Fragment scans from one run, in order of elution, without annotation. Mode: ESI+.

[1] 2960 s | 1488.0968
MZ  I
706.608  71
720.633  10
782.614  100
783.686  4
796.661  14
889.668  5
965.793  6

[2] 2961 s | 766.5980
MZ  I
184.041  22
216.261  4
379.196  4
490.172  6
583.414  19
624.603  5
625.647  59
626.723  5
666.528  4
668.512  84
669.268  9
707.537  100
708.722  10
749.086  5

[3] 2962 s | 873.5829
MZ  I
184.073  100
185.076  12
283.019  25
390.253  4
865.368  4

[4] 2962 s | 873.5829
MZ  I
184.048  7
233.155  6
283.003  46
284.823  10
388.244  7
501.442  6
502.391  6
513.604  7
549.498  6
589.643  9
590.649  12
591.679  40
611.670  6
613.644  60
669.540  8
688.598  17
741.522  8
786.575  25
787.598  14
814.659  12
830.030  8
837.502  13
838.246  9
846.693  6
847.492  7
855.535  36
856.939  9
873.594  100

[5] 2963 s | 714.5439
MZ  I
184.006  100
573.505  16
654.523  4
655.603  6
714.547  22

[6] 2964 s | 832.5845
MZ  I
184.038  100
185.140  5
222.021  9
731.668  9
745.609  44
773.630  24
814.815  9
815.572  5

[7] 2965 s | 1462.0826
MZ  I
706.580  79
720.649  12
756.586  100
770.663  16
889.742  5
939.656  5
1403.036  5

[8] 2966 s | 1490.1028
MZ  I
706.565  71
707.577  67
708.593  15
720.600  11
721.588  11
782.612  76
783.593  100
784.595  26
796.592  10
797.636  14
890.603  5
966.747  8
1430.119  5

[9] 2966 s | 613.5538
MZ  I
131.116  7
143.007  11
145.121  8
147.156  16
151.177  8
157.118  16
171.136  7
175.203  8
185.195  11
191.191  13
201.133  9
203.048  22
209.111  9
219.274  7
269.224  100
271.274  13
287.310  46
291.257  11
300.176  7
309.379  35
343.288  9
345.400  9
359.105  16
375.192  7
407.430  7
494.283  9
596.639  9
597.789  7

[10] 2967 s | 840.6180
MZ  I
184.012  81
653.629  23
654.590  11
655.605  100
699.567  8
742.636  4
781.599  28
822.672  55
831.530  4

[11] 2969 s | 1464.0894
MZ  I
706.594  74
707.589  81
708.586  29
720.624  10
721.666  15
756.580  83
757.608  100
758.601  49
770.650  10
771.563  14
772.676  10
889.775  6
890.792  4
939.721  4
940.635  5
941.766  5
1404.111  5
1405.139  7

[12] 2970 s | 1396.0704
MZ  I
689.735  6
690.582  100
704.632  12
706.559  66
707.531  5
720.567  14
889.617  10
1337.058  5

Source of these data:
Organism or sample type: Homo sapiens
Instrument: LTQ Orbitrap Velos
Method: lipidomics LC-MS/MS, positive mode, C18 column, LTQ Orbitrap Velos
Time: 24 h
Extract: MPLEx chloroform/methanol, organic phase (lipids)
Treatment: mock infection
Strain: Calu-3
Material: cultured lung cells, lipid extract
Data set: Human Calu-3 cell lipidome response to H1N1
